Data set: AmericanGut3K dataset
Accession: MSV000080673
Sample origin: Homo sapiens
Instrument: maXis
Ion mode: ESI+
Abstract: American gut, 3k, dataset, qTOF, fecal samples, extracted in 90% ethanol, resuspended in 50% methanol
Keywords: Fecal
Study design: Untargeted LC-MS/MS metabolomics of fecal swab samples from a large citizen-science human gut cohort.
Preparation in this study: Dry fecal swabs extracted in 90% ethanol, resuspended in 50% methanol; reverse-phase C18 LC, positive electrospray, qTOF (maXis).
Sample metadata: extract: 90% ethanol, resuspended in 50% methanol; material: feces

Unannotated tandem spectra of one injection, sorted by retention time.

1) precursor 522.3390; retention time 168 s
Mz: [89.0590, 133.0854, 177.1117, 221.1381, 265.1645, 503.3067, 504.3097, 505.3110, 520.3331, 522.3383]
ab: [44, 45, 22, 7, 5, 100, 22, 5, 94, 5]

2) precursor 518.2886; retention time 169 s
Mz: [89.0589, 133.0855, 177.1117, 221.1378, 503.3063, 504.3098]
ab: [41, 44, 19, 7, 100, 16]

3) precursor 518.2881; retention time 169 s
Mz: [89.0590, 133.0853, 177.1117, 221.1376, 503.3061, 504.3088]
ab: [34, 36, 19, 6, 100, 14]

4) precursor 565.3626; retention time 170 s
Mz: [87.0434, 89.0590, 133.0855, 177.1116, 221.1373, 547.3328, 548.3359, 549.3375, 565.3629]
ab: [4, 53, 50, 20, 6, 100, 26, 6, 41]

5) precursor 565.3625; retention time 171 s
Mz: [89.0588, 133.0853, 177.1115, 221.1376, 265.1638, 309.1895, 547.3324, 548.3357, 549.3378, 565.3621]
ab: [40, 45, 21, 7, 5, 4, 100, 29, 6, 45]

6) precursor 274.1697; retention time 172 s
Mz: [80.0536, 89.0586, 90.0635, 102.0666, 111.0720, 124.0808, 133.0856, 142.0903, 155.0986, 164.1056, 177.1120]
ab: [17, 89, 5, 26, 6, 14, 100, 6, 18, 4, 40]

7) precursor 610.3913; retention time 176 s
Mz: [89.0590, 133.0853, 177.1116, 221.1371, 591.3593, 592.3623, 608.3862, 610.3908]
ab: [30, 32, 13, 4, 52, 15, 100, 8]

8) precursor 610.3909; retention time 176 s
Mz: [89.0589, 133.0852, 177.1116, 221.1374, 591.3588, 592.3624, 608.3853, 610.3900]
ab: [27, 30, 14, 5, 55, 16, 100, 8]

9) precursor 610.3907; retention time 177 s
Mz: [89.0589, 133.0853, 177.1116, 221.1377, 591.3592, 592.3616, 608.3858, 610.3911]
ab: [25, 28, 13, 4, 51, 15, 100, 8]

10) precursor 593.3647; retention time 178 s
Mz: [87.0435, 89.0587, 133.0851, 134.0888, 175.0956, 177.1114, 221.1372, 265.1641, 309.1900, 353.2161, 547.3341, 591.3583, 593.3652]
ab: [5, 49, 63, 5, 4, 37, 15, 8, 6, 5, 5, 100, 6]

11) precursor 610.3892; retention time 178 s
Mz: [89.0588, 133.0852, 177.1114, 591.3591, 592.3623, 608.3846, 610.3910]
ab: [23, 25, 11, 44, 12, 100, 6]

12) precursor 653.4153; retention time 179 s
Mz: [87.0434, 89.0589, 133.0852, 134.0884, 177.1112, 221.1392, 635.3845, 636.3890, 637.3928, 653.4160]
ab: [5, 53, 55, 5, 27, 7, 98, 32, 7, 100]

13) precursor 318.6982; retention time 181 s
Mz: [80.0538, 87.0433, 89.0590, 102.0670, 111.0724, 124.0804, 133.0857, 134.0882, 146.0935, 155.0993, 164.1036, 177.1120, 199.1256, 221.1391]
ab: [18, 5, 100, 24, 4, 23, 91, 5, 12, 26, 5, 47, 6, 7]

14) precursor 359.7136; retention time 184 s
Mz: [89.0592, 133.0852, 134.0896, 144.0767, 155.1006, 166.0903, 177.1118, 188.1032, 207.0551, 210.1170, 221.1380, 232.1303, 233.0701, 251.0791, 254.1425, 277.0975, 337.1700, 340.2111, 340.7126, 341.2144, 351.2009, 351.7051]
ab: [100, 80, 9, 35, 10, 48, 46, 44, 7, 21, 17, 17, 7, 7, 7, 7, 9, 13, 19, 7, 41, 11]

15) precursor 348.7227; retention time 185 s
Mz: [80.0543, 87.0432, 89.0589, 90.0623, 102.0670, 124.0803, 133.0853, 134.0886, 144.0766, 146.0928, 155.0991, 164.1039, 166.0895, 168.1051, 177.1118, 199.1246, 221.1387, 243.1509, 265.1625, 318.1965, 340.2100, 340.7109]
ab: [8, 5, 96, 5, 11, 14, 100, 5, 5, 9, 30, 6, 6, 4, 60, 23, 25, 8, 6, 4, 18, 7]

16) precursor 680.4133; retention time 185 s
Mz: [87.0427, 89.0586, 131.0697, 133.0851, 134.0901, 175.0958, 177.1122, 178.1148, 221.1381, 265.1650, 309.1910, 353.2185, 397.2455, 441.2678, 635.3906, 680.4139]
ab: [11, 75, 7, 100, 5, 7, 53, 4, 19, 8, 8, 8, 6, 4, 6, 50]

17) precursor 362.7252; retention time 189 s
Mz: [80.0539, 87.0422, 89.0588, 90.0623, 102.0671, 111.0719, 124.0804, 131.0694, 133.0853, 134.0886, 146.0933, 155.0986, 164.1043, 168.1072, 177.1123, 199.1251, 221.1377]
ab: [15, 5, 100, 5, 21, 5, 24, 4, 98, 6, 10, 27, 5, 5, 52, 11, 9]

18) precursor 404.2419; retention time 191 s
Mz: [89.0591, 90.0614, 133.0849, 134.0892, 144.0765, 155.0991, 166.0903, 177.1114, 178.1151, 188.1043, 199.1259, 210.1159, 221.1386, 232.1290, 254.1440, 276.1556, 283.1749, 381.1949, 384.7380, 385.2406, 395.2277, 395.7295]
ab: [100, 8, 66, 7, 25, 4, 42, 34, 8, 35, 5, 24, 13, 20, 16, 5, 5, 5, 24, 9, 45, 23]

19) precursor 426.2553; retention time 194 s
Mz: [80.0545, 89.0589, 90.0620, 133.0848, 134.0889, 144.0774, 166.0900, 177.1118, 178.1166, 188.1030, 199.1253, 210.1154, 221.1377, 232.1298, 254.1410, 276.1572, 406.7497, 407.2512, 415.2639, 417.2396, 417.7427, 418.2431]
ab: [8, 100, 8, 91, 12, 29, 43, 54, 7, 38, 11, 39, 17, 29, 19, 8, 26, 10, 12, 59, 25, 7]

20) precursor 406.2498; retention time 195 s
Mz: [80.0536, 87.0422, 89.0587, 90.0622, 102.0671, 111.0725, 124.0793, 131.0701, 133.0854, 134.0876, 146.0935, 155.0995, 164.1039, 175.0953, 177.1117, 199.1255, 221.1371, 243.1523]
ab: [10, 8, 93, 5, 21, 6, 17, 7, 100, 4, 11, 30, 5, 5, 60, 19, 19, 4]

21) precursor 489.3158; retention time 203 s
Mz: [80.0534, 89.0587, 102.0674, 124.0798, 133.0852, 155.0991, 166.0899, 177.1123, 188.1050, 199.1241, 221.1390, 232.1287, 243.1524, 254.1420, 265.1645, 287.1792, 472.2922, 472.7920, 480.8014, 481.3066, 483.2809, 489.3121]
ab: [8, 93, 10, 11, 100, 12, 19, 47, 10, 23, 34, 13, 21, 8, 19, 8, 39, 18, 48, 33, 29, 10]

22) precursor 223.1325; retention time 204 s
Mz: [93.0685, 95.0480, 109.1001, 110.1035, 111.0800, 113.0545, 119.0877, 125.0558, 135.0826, 135.1155, 137.0965, 139.0747, 149.1316, 153.0920, 163.1117, 165.0916, 166.0930, 177.1247, 195.1371, 205.1220, 206.1210, 223.1306]
ab: [6, 12, 65, 7, 6, 9, 10, 12, 16, 11, 14, 10, 7, 13, 13, 94, 10, 6, 26, 100, 10, 54]

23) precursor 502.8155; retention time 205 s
Mz: [87.0423, 89.0589, 131.0690, 133.0850, 155.0975, 175.0947, 177.1109, 188.1014, 199.1260, 221.1372, 223.1338, 243.1534, 258.1678, 263.1253, 264.1292, 265.1638, 494.3015, 494.8049]
ab: [5, 44, 4, 51, 5, 4, 31, 4, 9, 16, 4, 7, 4, 100, 12, 5, 4, 4]

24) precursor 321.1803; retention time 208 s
Mz: [108.0797, 126.0897, 127.0935, 136.0754, 143.0807, 148.0763, 150.0903, 166.0875, 168.1005, 169.1055, 178.0868, 193.1208, 194.0841, 196.0962, 197.0927, 215.1258, 275.1743, 276.1882, 293.1890, 303.1706, 304.1737, 321.1829]
ab: [38, 45, 8, 46, 8, 18, 45, 16, 70, 9, 50, 15, 10, 53, 8, 19, 21, 9, 16, 77, 11, 100]

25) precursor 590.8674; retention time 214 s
Mz: [80.0544, 87.0426, 89.0591, 102.0662, 117.0893, 124.0797, 133.0851, 134.0885, 146.0932, 155.0999, 175.0958, 177.1113, 178.1191, 188.1064, 199.1236, 210.1136, 221.1378, 243.1525, 265.1642, 582.8591, 589.3126, 590.8705]
ab: [10, 13, 85, 11, 10, 9, 100, 8, 9, 12, 10, 60, 8, 11, 10, 7, 34, 18, 26, 10, 13, 29]

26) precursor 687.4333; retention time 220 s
Mz: [87.0419, 89.0586, 102.0677, 113.0590, 124.0790, 131.0683, 133.0850, 144.0780, 166.0921, 175.0934, 177.1107, 188.1047, 221.1360, 232.1268, 265.1640, 295.6880, 678.9194, 679.4241, 679.9173, 681.3926, 681.8977, 687.4360]
ab: [5, 43, 6, 4, 5, 4, 41, 7, 5, 6, 20, 5, 8, 5, 6, 5, 36, 27, 11, 12, 7, 100]

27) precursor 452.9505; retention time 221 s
Mz: [80.0538, 87.0415, 89.0588, 102.0671, 117.0905, 124.0788, 133.0848, 142.0941, 144.0792, 146.0941, 155.0993, 166.0883, 168.1048, 175.0940, 177.1119, 178.1189, 188.1029, 199.1247, 215.1288, 221.1370, 232.1305, 243.1456]
ab: [9, 14, 76, 19, 8, 20, 100, 7, 9, 21, 26, 21, 8, 7, 56, 10, 5, 17, 10, 21, 6, 6]

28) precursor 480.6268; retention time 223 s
Mz: [80.0528, 87.0422, 89.0590, 90.0620, 102.0671, 124.0809, 133.0852, 144.0763, 146.0937, 155.0996, 164.1057, 166.0903, 168.1074, 175.0956, 177.1110, 178.1152, 188.1014, 199.1268, 210.1155, 221.1398, 232.1333, 243.1520]
ab: [9, 10, 83, 6, 17, 18, 100, 13, 20, 30, 9, 22, 7, 7, 59, 7, 16, 17, 8, 30, 16, 14]

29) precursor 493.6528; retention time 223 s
Mz: [87.0438, 89.0583, 102.0673, 124.0802, 133.0848, 134.0891, 144.0764, 146.0947, 155.0995, 166.0886, 177.1116, 184.0723, 188.1009, 199.1257, 221.1403, 232.1337, 243.1492, 254.1406, 287.1815, 396.3229, 412.3243, 414.3400]
ab: [10, 96, 17, 22, 100, 9, 19, 18, 15, 11, 79, 11, 20, 33, 29, 11, 27, 13, 11, 11, 9, 18]

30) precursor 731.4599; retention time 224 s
Mz: [89.0583, 117.0879, 124.0798, 131.0701, 133.0843, 155.0963, 175.0940, 177.1110, 179.1106, 219.1207, 221.1369, 265.1642, 417.2282, 722.8972, 722.9440, 723.4512, 723.9549, 725.4282, 725.9241, 726.4177, 728.4108, 731.4632]
ab: [41, 5, 7, 5, 55, 7, 6, 25, 6, 5, 13, 7, 4, 5, 32, 21, 13, 13, 7, 8, 4, 100]

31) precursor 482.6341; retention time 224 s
Mz: [80.0537, 87.0419, 89.0589, 90.0621, 102.0668, 124.0802, 131.0698, 133.0854, 144.0786, 146.0932, 155.0981, 168.1065, 177.1119, 188.1018, 199.1241, 210.1171, 215.1280, 221.1376, 243.1505, 254.1381, 480.2706, 480.3149]
ab: [17, 23, 91, 13, 14, 33, 9, 100, 18, 19, 36, 10, 85, 21, 33, 8, 14, 35, 9, 8, 9, 13]

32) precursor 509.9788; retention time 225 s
Mz: [80.0522, 87.0422, 89.0586, 90.0623, 102.0665, 124.0803, 133.0854, 144.0765, 146.0934, 155.0991, 166.0904, 168.1059, 177.1113, 188.1026, 199.1245, 210.1160, 215.1276, 221.1375, 232.1307, 243.1521, 265.1656, 309.1880]
ab: [9, 10, 100, 7, 18, 12, 89, 15, 17, 14, 17, 7, 63, 18, 18, 12, 30, 31, 8, 14, 17, 7]

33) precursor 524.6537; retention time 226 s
Mz: [87.0454, 89.0582, 124.0800, 133.0850, 134.0895, 144.0768, 155.1003, 166.0880, 177.1120, 178.1139, 188.1029, 199.1260, 210.1142, 221.1365, 232.1300, 243.1474, 254.1440, 265.1660, 295.6895, 298.1724, 518.9886, 519.3081]
ab: [14, 100, 24, 100, 12, 20, 19, 32, 77, 10, 27, 24, 25, 40, 33, 23, 24, 20, 10, 9, 16, 13]

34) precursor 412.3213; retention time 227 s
Mz: [410.3033, 412.3214]
ab: [1, 100]

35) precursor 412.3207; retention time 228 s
Mz: [410.3035, 412.3209]
ab: [2, 100]

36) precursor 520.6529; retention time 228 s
Mz: [80.0522, 87.0432, 89.0585, 90.0615, 102.0658, 117.0902, 124.0813, 131.0713, 133.0855, 134.0875, 146.0921, 155.0979, 168.1066, 177.1115, 184.0750, 190.1234, 199.1252, 210.1161, 221.1378, 243.1532, 265.1602, 309.1931]
ab: [7, 11, 74, 7, 26, 5, 16, 6, 100, 7, 10, 35, 7, 42, 9, 6, 21, 7, 32, 6, 6, 5]

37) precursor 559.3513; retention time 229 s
Mz: [89.0576, 133.0859, 177.1142, 197.1158, 215.1273, 216.1312, 259.1523, 303.1796, 347.2064, 523.3116, 524.3163, 541.3220, 542.3237, 559.3533]
ab: [17, 18, 6, 4, 100, 12, 14, 16, 7, 22, 8, 23, 8, 19]

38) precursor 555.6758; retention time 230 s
Mz: [80.0542, 87.0425, 89.0591, 102.0670, 124.0794, 133.0852, 146.0945, 155.0994, 166.0915, 168.1081, 177.1115, 188.1022, 199.1252, 215.1273, 221.1384, 243.1513, 259.1521, 265.1631, 303.1793, 523.3098, 541.3197, 548.3241]
ab: [16, 11, 85, 11, 18, 92, 12, 30, 10, 12, 63, 11, 24, 100, 24, 16, 10, 14, 11, 14, 13, 9]

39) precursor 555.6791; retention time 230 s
Mz: [80.0540, 87.0428, 89.0588, 102.0674, 117.0902, 124.0802, 133.0851, 134.0898, 146.0934, 155.0985, 177.1125, 188.1035, 199.1253, 215.1285, 221.1374, 232.1283, 243.1521, 259.1524, 265.1631, 303.1832, 523.3125, 541.3232]
ab: [12, 9, 69, 11, 7, 14, 100, 7, 16, 25, 75, 16, 23, 35, 41, 6, 15, 10, 9, 6, 13, 20]

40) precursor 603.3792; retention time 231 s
Mz: [89.0589, 133.0845, 197.1176, 215.1272, 216.1308, 241.1421, 259.1536, 303.1792, 347.2048, 567.3361, 568.3452, 585.3510, 586.3503, 603.3793]
ab: [8, 13, 8, 100, 15, 4, 15, 15, 5, 14, 4, 19, 5, 32]

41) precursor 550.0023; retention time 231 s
Mz: [80.0531, 87.0428, 89.0589, 90.0598, 102.0680, 103.0401, 124.0797, 133.0854, 144.1014, 146.0944, 155.0981, 164.1033, 168.1104, 175.0993, 177.1119, 178.1121, 199.1239, 221.1389, 243.1506, 265.1689, 309.1905, 547.3253]
ab: [11, 13, 46, 5, 19, 7, 22, 100, 5, 14, 28, 5, 7, 12, 58, 7, 18, 25, 9, 10, 5, 8]

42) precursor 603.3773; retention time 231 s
Mz: [89.0587, 133.0856, 177.1133, 215.1272, 216.1296, 259.1544, 303.1800, 347.2075, 391.2339, 567.3391, 568.3380, 585.3470, 586.3521, 603.3773]
ab: [9, 13, 5, 100, 10, 12, 11, 6, 5, 22, 6, 29, 10, 35]

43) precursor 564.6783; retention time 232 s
Mz: [80.0528, 87.0419, 89.0582, 102.0681, 117.0914, 124.0801, 131.0696, 133.0850, 134.0891, 146.0930, 155.0987, 168.1059, 175.0945, 177.1110, 199.1262, 221.1382, 243.1523, 265.1654, 547.3269]
ab: [9, 11, 81, 22, 9, 19, 11, 100, 7, 7, 26, 8, 7, 49, 19, 19, 11, 13, 5]

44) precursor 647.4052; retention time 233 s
Mz: [89.0592, 133.0855, 177.1133, 215.1275, 216.1304, 259.1536, 303.1818, 347.2085, 611.3628, 612.3607, 629.3748, 630.3788, 647.4055]
ab: [9, 12, 9, 100, 13, 17, 14, 6, 14, 5, 15, 4, 33]

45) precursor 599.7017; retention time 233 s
Mz: [80.0535, 87.0422, 89.0588, 102.0665, 117.0897, 133.0846, 146.0929, 155.0980, 171.1005, 177.1118, 188.1024, 199.1245, 215.1264, 221.1378, 232.1283, 239.1499, 243.1494, 276.1606, 309.1883, 500.2859, 585.3458, 598.0239]
ab: [8, 18, 87, 8, 9, 100, 19, 13, 9, 64, 13, 20, 46, 39, 12, 7, 20, 7, 9, 8, 9, 8]

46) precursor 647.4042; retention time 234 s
Mz: [89.0598, 125.0972, 133.0858, 177.1133, 197.1147, 215.1278, 216.1322, 241.1466, 259.1547, 303.1779, 347.2050, 611.3622, 629.3774, 647.4039]
ab: [11, 7, 10, 6, 6, 100, 9, 4, 17, 15, 6, 11, 10, 28]

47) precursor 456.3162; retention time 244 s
Mz: [103.0736, 117.0902, 121.0737, 131.0696, 132.0745, 133.0836, 155.1015, 175.1340, 189.1106, 215.1205, 247.0881, 247.1562, 305.1922, 389.2557, 421.2581, 433.1578, 439.2886, 440.2877, 451.1663, 453.3172, 454.2959, 456.3132]
ab: [8, 16, 7, 100, 6, 11, 5, 8, 34, 6, 7, 20, 7, 5, 5, 11, 57, 12, 10, 7, 10, 16]

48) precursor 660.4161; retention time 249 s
Mz: [87.0427, 89.0590, 102.0647, 114.0934, 117.0925, 124.0832, 133.0872, 134.0899, 142.0924, 177.1150, 178.1145, 188.1023, 199.0465, 219.1773, 229.1439, 230.1504, 273.1703, 311.1667, 317.1942, 385.2564, 643.4007, 660.4226]
ab: [15, 62, 17, 14, 21, 23, 57, 13, 10, 20, 9, 12, 13, 13, 100, 12, 13, 10, 17, 9, 17, 75]

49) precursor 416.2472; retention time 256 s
Mz: [95.0834, 121.0633, 132.0103, 158.0305, 173.1337, 175.1063, 184.1158, 187.0810, 230.1217, 232.1185, 239.1372, 239.1738, 294.2245, 300.1253, 301.1273, 302.1390, 345.1416, 365.2125, 383.2077, 414.2991, 414.3382, 416.2488]
ab: [9, 5, 38, 6, 7, 6, 9, 17, 83, 12, 5, 6, 6, 19, 11, 16, 6, 6, 6, 8, 27, 100]

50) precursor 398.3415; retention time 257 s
Mz: [396.3257, 398.3414]
ab: [26, 100]

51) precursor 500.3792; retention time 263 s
Mz: [103.0728, 117.0902, 118.0936, 131.0691, 175.1324, 189.1156, 233.1721, 234.1804, 247.1552, 251.1852, 291.2166, 309.2273, 333.1496, 349.2476, 483.3507, 484.3546, 485.3608, 497.2092, 498.2436, 498.2979, 498.3518, 500.3828]
ab: [8, 97, 9, 73, 66, 12, 39, 13, 10, 8, 15, 14, 9, 8, 100, 44, 10, 8, 8, 11, 14, 76]

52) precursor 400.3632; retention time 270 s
Mz: [398.3411]
ab: [100]

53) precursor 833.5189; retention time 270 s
Mz: [427.2448, 428.2486, 429.2602, 430.2619, 831.4985, 833.5186]
ab: [100, 26, 21, 5, 9, 5]

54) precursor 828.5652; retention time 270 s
Mz: [245.1539, 351.2316, 353.2471, 369.2421, 370.2471, 371.2559, 387.2530, 388.2537, 389.2637, 422.2893, 423.2917, 424.3020, 425.2311, 427.2445, 428.2469, 429.2593]
ab: [7, 13, 6, 52, 14, 11, 40, 8, 11, 81, 22, 9, 5, 100, 17, 16]

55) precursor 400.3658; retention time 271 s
Mz: [398.3416]
ab: [100]

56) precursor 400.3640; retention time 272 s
Mz: [398.3421]
ab: [100]

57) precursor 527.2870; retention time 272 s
Mz: [101.0575, 103.0723, 118.0851, 142.1216, 143.1247, 145.0837, 145.1024, 185.1290, 189.1119, 199.1152, 237.9973, 427.2400, 490.7953, 507.3137, 509.3560, 512.3569, 524.3723, 524.4102, 525.2365, 525.3175, 525.3807, 527.2946]
ab: [16, 12, 19, 100, 27, 10, 22, 12, 53, 11, 10, 11, 13, 14, 11, 11, 15, 11, 31, 23, 17, 26]

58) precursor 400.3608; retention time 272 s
Mz: [398.3411, 400.3569]
ab: [61, 100]

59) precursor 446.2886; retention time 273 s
Mz: [79.0536, 89.0589, 130.0515, 133.0983, 147.0774, 147.1168, 171.1155, 175.1495, 188.1172, 249.1906, 314.1918, 325.2528, 326.2575, 353.2437, 371.2578, 391.2037, 395.2910, 428.2858, 429.2485, 431.2755, 444.3098, 446.2856]
ab: [7, 11, 18, 7, 8, 13, 6, 8, 8, 6, 7, 18, 8, 14, 16, 7, 8, 7, 6, 7, 10, 100]

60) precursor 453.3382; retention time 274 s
Mz: [89.0594, 109.0952, 119.0873, 147.1132, 157.0869, 187.1458, 205.1618, 245.1927, 253.1863, 269.1833, 271.2053, 299.2032, 348.1429, 373.2306, 395.2007, 409.3089, 418.3287, 423.3181, 424.2956, 435.3229, 451.2925, 453.3365]
ab: [9, 7, 11, 9, 7, 11, 8, 7, 7, 7, 17, 8, 7, 8, 7, 7, 7, 8, 7, 11, 19, 100]
